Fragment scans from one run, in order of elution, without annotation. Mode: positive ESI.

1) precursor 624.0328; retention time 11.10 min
m/z = 393.9712 455.9871 475.9916 477.9904 540.0067 558.0167 622.0287 624.0347
rel_int = 3 3 3 5 13 4 100 2

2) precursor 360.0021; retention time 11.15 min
m/z = 122.0662 132.9061 149.1286 162.9985 163.0697 168.9907 199.0243 225.0413 238.8675 247.1602 294.0301 297.2328 305.1645 319.1928 320.2007 321.2083 322.2219 331.2114 335.0582 337.2029 338.2072 355.2161
rel_int = 11 11 11 10 10 10 10 14 10 11 17 19 10 100 19 13 10 11 11 63 26 10

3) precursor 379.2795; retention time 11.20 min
m/z = 99.9626 169.0036 170.9978 190.9841 226.0507 243.9417 261.1090 279.2162 293.1818 295.1926 297.1909 297.2347 299.1848 313.2049 314.2046 321.2299 331.2149 332.2152 335.2049 337.2014 349.2242 379.2846
rel_int = 13 11 14 11 11 11 11 11 14 89 11 11 12 100 14 11 71 30 15 17 11 21

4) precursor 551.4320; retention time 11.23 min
m/z = 109.0654 117.9609 153.0524 213.1035 220.9785 257.2419 276.2144 294.2329 294.7333 295.1930 296.1947 303.2503 313.2024 314.2042 325.1866 331.2149 339.2240 359.2349 425.2944 496.9967 506.3494 549.4414
rel_int = 11 11 11 11 11 27 11 11 11 42 21 12 100 29 12 55 11 12 11 12 19 12

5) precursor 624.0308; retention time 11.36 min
m/z = 393.9691 413.9762 455.9846 475.9940 477.9877 540.0062 541.0062 558.0146 622.0293 624.0319
rel_int = 3 3 3 3 5 15 3 4 100 3

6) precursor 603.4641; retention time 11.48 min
m/z = 99.1109 149.1287 171.0330 213.0890 241.2821 319.1920 320.1958 321.2091 322.2141 323.2288 337.2023 338.2022 339.1209 339.2179 340.2197 341.2234 357.2290 358.2330 359.2502 362.2326 481.2707 569.0291
rel_int = 3 3 3 3 3 22 6 78 11 3 27 6 3 100 25 5 20 7 4 3 3 3

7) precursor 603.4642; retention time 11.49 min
m/z = 319.1931 320.1997 321.2080 321.2567 322.2102 323.2150 327.2214 337.2032 338.2074 339.2197 340.2213 341.2292 357.2293 358.2359
rel_int = 20 5 66 2 17 3 2 20 5 100 17 4 22 5

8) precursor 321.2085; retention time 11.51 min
m/z = 95.0229 109.1016 109.9819 121.0990 128.9846 135.1156 137.1311 139.1091 142.9456 149.1327 151.1136 177.1618 191.1796 192.0446 203.8683 247.2361 247.2590 269.0477 275.1451 298.1704 305.1670 321.2068
rel_int = 27 37 24 51 24 24 28 29 27 48 30 37 25 31 28 25 24 29 26 25 24 100

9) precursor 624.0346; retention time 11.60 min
m/z = 393.9702 415.9720 455.9845 475.9935 477.9891 540.0059 541.0093 558.0145 622.0289
rel_int = 4 3 3 3 5 16 2 4 100

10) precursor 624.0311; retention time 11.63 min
m/z = 393.9694 413.9762 455.9842 475.9927 477.9877 540.0053 541.0069 558.0170 622.0285 624.0344
rel_int = 4 2 2 3 5 13 2 5 100 2

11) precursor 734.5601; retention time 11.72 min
m/z = 110.0737 129.0962 146.9831 184.0718 202.1158 395.1522 404.1997 413.0139 444.3710 459.7305 460.3068 464.2906 481.2400 489.8484 490.1083 491.9164 500.2365 504.7111 514.7986 572.0142 594.3617 632.2089
rel_int = 9 8 8 100 9 11 12 9 10 9 8 9 9 8 10 10 9 11 9 9 11 10

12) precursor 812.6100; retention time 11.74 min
m/z = 104.1098 131.0018 184.0737 185.0749 349.9262 412.3024 434.4796 476.6798 488.6951 567.7004 573.8912 574.9835 579.4873 583.5239 617.7508 627.5184 628.5413 630.1340 638.4293 744.8242 795.4468 809.5657
rel_int = 7 7 100 12 7 7 7 7 7 7 8 6 7 9 8 8 8 7 7 7 6 11

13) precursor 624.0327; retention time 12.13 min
m/z = 393.9680 413.9737 415.9706 455.9878 475.9918 477.9886 540.0042 558.0145 622.0287 624.0341
rel_int = 2 2 2 3 4 6 13 5 100 3

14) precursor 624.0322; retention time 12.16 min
m/z = 393.9691 415.9723 455.9882 475.9937 477.9884 540.0057 558.0156 622.0290 624.0340
rel_int = 3 3 2 4 5 10 5 100 2

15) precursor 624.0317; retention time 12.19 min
m/z = 393.9691 413.9766 455.9853 475.9942 477.9900 540.0048 541.0061 558.0157 622.0285 624.0322
rel_int = 3 2 4 3 5 14 2 5 100 3

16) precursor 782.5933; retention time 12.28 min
m/z = 85.0005 125.0005 146.9782 174.1102 180.0717 184.0726 185.0734 365.1151 397.8234 441.9790 498.9246 537.6797 551.6880 597.4644 618.7377 639.5734 641.5777 642.5821 643.6105 705.2161 780.5205 780.5700
rel_int = 3 8 3 3 3 100 4 3 4 4 3 3 3 3 3 4 12 6 4 3 3 4

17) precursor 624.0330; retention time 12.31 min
m/z = 393.9719 415.9709 455.9836 457.9814 475.9921 477.9867 540.0063 558.0167 622.0283 624.0303
rel_int = 2 2 3 2 3 4 12 4 100 2

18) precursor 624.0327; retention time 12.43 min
m/z = 331.9517 393.9702 415.9698 455.9876 475.9951 477.9893 540.0063 558.0144 622.0283 624.0346
rel_int = 2 3 2 2 3 5 12 6 100 3

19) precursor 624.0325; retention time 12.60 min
m/z = 393.9711 455.9857 475.9941 477.9885 540.0051 558.0165 622.0287 624.0300
rel_int = 4 2 2 4 14 4 100 4

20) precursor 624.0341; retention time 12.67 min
m/z = 393.9700 413.9782 455.9855 475.9910 477.9888 540.0043 558.0148 622.0287 624.0320
rel_int = 4 3 3 3 5 14 3 100 3

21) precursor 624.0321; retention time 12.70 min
m/z = 393.9696 413.9778 415.9727 455.9876 475.9925 477.9879 540.0049 558.0154 622.0283 624.0333
rel_int = 3 2 3 3 3 6 11 5 100 4

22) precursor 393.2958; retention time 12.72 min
m/z = 44.9765 116.9769 134.0005 149.0191 149.0436 150.0321 154.9443 159.1166 179.0662 180.9594 184.0702 234.1146 242.0308 264.2683 265.2677 281.1760 303.0598 319.9788 355.9496 362.2628 376.0201 393.2976
rel_int = 7 6 6 6 6 6 6 7 6 6 6 6 5 14 7 9 6 7 6 7 7 100

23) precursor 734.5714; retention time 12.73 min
m/z = 104.1098 120.0834 155.1748 161.1288 174.9489 184.0728 185.0746 229.0718 280.2712 282.2811 300.2841 322.0183 371.7639 383.0222 457.2036 466.5018 533.7593 554.5044 591.5675 592.5645 703.3443 734.5679
rel_int = 5 5 5 5 5 100 7 5 5 9 9 5 7 5 6 6 5 10 12 6 6 11

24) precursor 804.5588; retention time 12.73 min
m/z = 146.9806 184.0738 185.0692 186.0845 203.1698 285.9909 354.2726 355.2027 387.2896 465.2432 502.3328 504.5055 506.3607 512.2280 599.5258 620.5735 625.5095 631.5836 665.5801 667.5939 761.5388 761.6087
rel_int = 24 100 16 7 7 7 7 7 7 7 8 7 8 7 7 7 13 7 11 11 9 8

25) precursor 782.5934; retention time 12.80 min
m/z = 184.0727 185.0757 309.3249 330.2825 389.3057 639.5696 641.5846 642.5923 643.5884 721.4735
rel_int = 100 4 3 3 3 2 12 4 2 2

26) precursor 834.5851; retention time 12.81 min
m/z = 135.1133 146.9349 146.9819 161.0000 164.0064 184.0723 337.2587 339.3158 461.0503 559.2961 575.5135 590.3127 649.5065 651.5406 654.6143 670.5543 776.5429 776.6141 778.5971 785.3088 787.1675 834.5959
rel_int = 9 11 18 10 9 100 10 11 9 9 9 12 18 21 10 10 12 9 13 10 9 19

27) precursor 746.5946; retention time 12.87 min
m/z = 104.1057 184.0718 185.0762 263.2296 282.2772 333.1593 339.2937 342.9290 346.7690 360.1447 364.2619 369.3734 503.7325 504.3401 556.3582 603.5274 604.5294 605.5580 612.1641 646.3587 684.5306 728.8069
rel_int = 8 100 9 7 11 8 8 7 8 9 8 9 8 8 7 14 9 17 9 8 8 8

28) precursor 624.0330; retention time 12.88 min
m/z = 289.9420 393.9685 413.9787 415.9714 455.9839 475.9910 477.9886 540.0052 558.0166 622.0282 624.0312
rel_int = 2 2 2 2 2 3 6 14 5 100 2

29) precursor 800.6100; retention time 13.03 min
m/z = 105.1113 121.0962 124.9959 146.9812 151.1552 184.0718 185.0728 255.0092 284.0019 297.0098 299.1467 337.2585 339.2892 355.9495 356.2237 363.2635 550.3096 618.5573 619.4689 736.9207 797.6279 800.6200
rel_int = 5 6 11 14 8 100 15 6 6 5 5 7 5 6 6 5 7 6 8 6 6 14

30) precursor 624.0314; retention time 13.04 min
m/z = 331.9515 393.9682 413.9771 455.9889 475.9921 477.9880 540.0054 558.0146 622.0287 624.0355
rel_int = 2 3 2 3 3 6 13 5 100 3

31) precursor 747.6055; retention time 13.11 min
m/z = 94.9996 122.1036 165.0249 177.1062 184.0729 185.0751 245.9384 284.2737 308.2932 339.0299 341.3094 362.2630 378.8234 383.7549 567.5584 583.6394 584.5629 603.5266 605.5316 649.5048 744.4958 744.7376
rel_int = 8 9 8 7 100 22 7 8 10 10 7 10 8 7 7 9 8 7 12 7 9 8

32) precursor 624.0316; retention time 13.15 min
m/z = 393.9702 415.9712 455.9857 475.9925 477.9901 540.0056 558.0170 622.0283 624.0278
rel_int = 2 3 3 3 5 13 4 100 3

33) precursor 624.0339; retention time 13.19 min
m/z = 393.9718 455.9878 477.9879 540.0037 558.0151 622.0286 624.0303
rel_int = 2 3 4 11 4 100 3

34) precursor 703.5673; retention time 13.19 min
m/z = 99.0019 144.0757 158.9961 166.0593 166.0850 178.9144 184.0719 185.0744 195.1293 204.0829 205.0919 235.1236 250.8818 252.2676 323.0155 339.0115 340.2806 407.2465 471.4407 565.5544 580.4080 585.8723
rel_int = 6 5 5 5 5 5 100 15 5 5 5 5 5 5 5 5 5 5 6 6 5 5

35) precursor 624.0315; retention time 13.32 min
m/z = 351.9589 393.9709 415.9709 455.9844 475.9915 477.9870 540.0043 541.0009 558.0134 622.0287 624.0314
rel_int = 2 2 2 3 3 6 12 2 4 100 3

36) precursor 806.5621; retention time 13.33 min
m/z = 138.0625 146.9798 164.0012 184.0724 185.0771 489.2426 599.4952 600.5028 603.5511 621.4766 622.4803 622.5012 625.5095 667.6027 668.5763 668.6109 745.4783 746.4750 761.5350 764.5751 804.5514 806.5721
rel_int = 5 12 6 100 10 6 9 5 8 10 8 5 6 5 5 4 5 5 5 5 13 12

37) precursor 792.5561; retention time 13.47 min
m/z = 97.1061 182.8598 184.0722 185.0751 186.0772 255.3049 289.1701 301.2920 302.8173 354.2794 386.2775 457.2318 457.2670 506.3130 612.5679 650.0068 650.7021 651.5280 652.5358 653.5269 789.6178 789.8629
rel_int = 5 5 100 11 6 4 5 4 7 5 4 6 4 4 4 4 4 16 23 11 9 7

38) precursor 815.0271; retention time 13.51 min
m/z = 134.1089 135.9729 148.9902 149.9855 183.9380 184.0721 185.0779 284.8189 335.2624 355.7808 386.1877 450.2895 478.8072 489.9852 498.2802 509.0172 562.7421 613.3860 697.7101 811.6113 812.6225 815.0186
rel_int = 5 4 4 4 5 100 8 5 5 5 4 6 4 5 4 4 5 4 5 6 12 14

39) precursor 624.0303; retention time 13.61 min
m/z = 393.9688 413.9736 455.9877 475.9922 477.9899 540.0052 541.0067 558.0145 622.0282 624.0332
rel_int = 3 2 3 3 7 13 2 4 100 3

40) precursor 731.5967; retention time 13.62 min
m/z = 111.0824 159.9612 172.9801 184.0724 185.0720 285.8165 292.1695 313.2644 327.2823 347.0097 355.1651 491.6515 496.3580 548.3503 589.5157 592.5866 608.6088 642.4683 686.4843 727.9419 728.4682 729.9655
rel_int = 9 8 9 100 8 8 10 9 11 8 8 9 8 9 8 8 9 9 11 9 9 10

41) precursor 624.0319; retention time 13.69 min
m/z = 393.9682 455.9861 475.9920 477.9883 540.0049 558.0142 622.0288 624.0320
rel_int = 3 3 2 5 11 5 100 3

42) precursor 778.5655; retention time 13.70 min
m/z = 121.1138 146.9821 184.0725 184.8912 248.1969 267.1673 306.1337 317.3284 354.2656 367.9976 385.2712 386.2782 392.2840 453.3096 597.4882 637.5521 638.5624 639.5591 721.4780 775.5842 775.8757 776.1219
rel_int = 13 15 100 14 13 15 14 14 14 15 24 15 13 14 13 38 32 18 35 15 18 16

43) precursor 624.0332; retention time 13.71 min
m/z = 393.9690 413.9752 455.9862 475.9937 477.9861 540.0055 558.0142 622.0284 624.0325
rel_int = 3 3 2 3 5 11 5 100 2

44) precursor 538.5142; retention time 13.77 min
m/z = 68.9875 96.0772 185.0056 221.1680 247.2440 252.2673 253.2700 256.2631 264.2256 264.2664 265.2681 266.2755 267.9682 270.9116 282.2794 283.2784 284.2880 310.1689 348.7879 460.4861 520.5076 521.5144
rel_int = 3 3 2 3 3 14 6 4 3 100 21 6 2 2 16 7 3 3 2 3 4 6

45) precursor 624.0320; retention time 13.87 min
m/z = 331.9537 393.9686 415.9729 455.9858 475.9895 477.9869 540.0048 541.0077 558.0161 622.0280 624.0349
rel_int = 2 3 2 4 3 5 13 3 4 100 3

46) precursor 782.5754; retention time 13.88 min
m/z = 124.9962 146.9830 170.1882 171.1033 184.0723 192.9420 249.1920 330.2669 386.7433 390.3288 597.5089 641.5887 643.6195 644.5926 694.9163 730.0166 756.5699 761.7463 779.5313 779.8422 780.1995 780.5496
rel_int = 7 11 6 6 100 6 6 7 7 6 9 7 7 8 6 8 6 7 10 9 13 10

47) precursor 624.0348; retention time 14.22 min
m/z = 393.9696 413.9778 415.9719 455.9869 475.9954 477.9872 540.0046 558.0158 622.0288 624.0287
rel_int = 3 4 3 3 4 7 13 6 100 3

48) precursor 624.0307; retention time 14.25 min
m/z = 331.9544 393.9709 413.9763 415.9723 455.9855 475.9951 477.9873 540.0044 541.0071 558.0156 622.0285 624.0337
rel_int = 2 4 4 2 3 5 5 12 2 4 100 3

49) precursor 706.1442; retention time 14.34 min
m/z = 184.0757 189.0201 190.8982 191.9013 252.8624 271.9873 285.8194 291.2079 309.1325 352.7953 371.7374 380.2465 409.7729 458.3026 467.8228 474.2977 549.3348 625.9649 653.7879 703.7131 703.9379 706.1461
rel_int = 14 11 11 11 10 11 11 11 12 12 12 12 13 15 11 12 12 11 15 27 15 100

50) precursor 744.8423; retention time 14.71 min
m/z = 175.0281 235.1270 238.9572 260.9199 285.7861 352.9676 392.4318 393.8800 409.2497 428.7249 437.7845 467.3044 496.8291 509.7275 538.1234 554.3704 603.4119 641.4611 670.9521 740.1725 742.2694 744.8448
rel_int = 16 18 21 17 18 18 27 23 21 26 19 18 17 20 16 17 20 24 23 16 21 100

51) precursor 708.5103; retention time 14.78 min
m/z = 207.1839 301.9561 304.9771 325.9198 334.8074 348.1309 439.2026 495.2641 496.2667 504.8773 551.3256 552.3297 569.3622 607.1772 607.3955 608.3908 663.4501 664.4551 665.4591 674.1675 695.1059 706.1473
rel_int = 12 11 11 11 12 12 29 80 37 11 97 52 11 11 75 37 100 60 16 12 12 12

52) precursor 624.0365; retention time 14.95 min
m/z = 331.9564 391.9751 393.9686 395.9739 413.9799 415.9735 455.9879 475.9933 477.9897 540.0053 541.0139 558.0114 622.0289 624.0368
rel_int = 2 2 3 2 2 4 5 4 5 13 3 4 100 5

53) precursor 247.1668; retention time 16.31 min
m/z = 106.0707 107.0624 124.0871 125.0899 125.9783 148.0871 149.0885 165.1130 189.1123 205.8827 206.1367 206.8634
rel_int = 2 10 100 6 2 34 4 13 3 3 3 2

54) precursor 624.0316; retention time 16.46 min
m/z = 393.9721 413.9755 415.9713 455.9865 475.9920 477.9885 540.0049 558.0162 622.0283 624.0352
rel_int = 2 2 3 2 2 5 12 5 100 4

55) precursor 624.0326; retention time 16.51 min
m/z = 393.9699 455.9885 475.9937 477.9886 540.0040 558.0154 622.0290 624.0291
rel_int = 3 2 3 4 11 4 100 2

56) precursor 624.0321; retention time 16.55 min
m/z = 393.9683 415.9721 455.9862 475.9908 477.9881 540.0048 558.0140 622.0283
rel_int = 3 2 3 2 4 10 4 100

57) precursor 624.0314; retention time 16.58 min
m/z = 393.9702 475.9924 477.9871 540.0050 558.0140 622.0283 624.0327
rel_int = 3 3 4 11 4 100 3

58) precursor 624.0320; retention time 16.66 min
m/z = 393.9687 413.9764 455.9847 475.9910 477.9868 540.0055 558.0145 622.0288 624.0294
rel_int = 2 2 3 2 5 12 4 100 3

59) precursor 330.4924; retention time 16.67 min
m/z = 157.8754 172.8605 179.8746 180.8830 186.8775 190.8710 191.8721 200.8673 201.8644 202.8729 204.8681 208.8813 209.8817 218.8692 220.8772 225.8959 226.8923 236.8765 246.8610 254.8858 264.8706 282.8861
rel_int = 14 100 27 14 17 64 28 23 26 33 18 74 20 24 21 15 34 15 38 16 17 16

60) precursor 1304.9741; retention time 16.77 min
m/z = 120.0843 156.8925 530.9396 622.0242 681.9541 683.9522 685.9485 701.9572 702.9557 703.9590 711.9479 712.9735 713.9495 767.7500 775.6725 799.3633 823.3591 977.7953 1042.7522 1096.3862 1167.0447 1304.9681
rel_int = 13 15 14 30 15 26 22 100 24 51 46 18 15 12 13 13 14 12 13 13 14 25

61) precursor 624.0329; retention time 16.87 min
m/z = 393.9698 415.9717 455.9850 475.9925 477.9875 540.0048 558.0140 622.0284 624.0307
rel_int = 3 2 2 2 4 11 4 100 3

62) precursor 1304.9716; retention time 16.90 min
m/z = 278.9098 361.1496 388.9257 622.0217 629.2343 683.9609 685.9592 701.9594 702.9559 703.9564 704.9669 711.9557 713.9569 750.1501 845.9891 880.8350 899.8734 1164.5637 1287.5555 1302.5958 1304.9595 1304.9763
rel_int = 9 11 8 33 10 17 10 100 14 28 9 14 21 11 9 9 10 10 13 10 10 16

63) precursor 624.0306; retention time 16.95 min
m/z = 393.9702 475.9922 477.9877 540.0041 558.0148 622.0281 624.0319
rel_int = 2 3 5 12 4 100 2

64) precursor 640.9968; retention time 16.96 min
m/z = 216.0711 248.9026 336.8158 369.8091 373.9579 406.8003 412.7506 469.9119 482.7075 497.8707 499.0349 502.0181 502.2723 518.3670 520.3626 533.3450 540.0074 602.0231 603.0363 617.9776 622.0150 626.1479
rel_int = 26 29 34 27 26 29 26 37 33 27 28 26 32 29 34 26 28 100 41 31 38 26

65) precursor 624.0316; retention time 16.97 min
m/z = 393.9698 455.9850 475.9917 477.9872 540.0038 558.0145 622.0285 624.0303
rel_int = 3 3 2 4 11 4 100 2

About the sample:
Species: Mus musculus
Acquired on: maXis
Preparation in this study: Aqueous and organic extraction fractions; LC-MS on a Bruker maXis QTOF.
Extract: aqueous
Dataset: Mouse dataset
Keywords: Mouse
Accession: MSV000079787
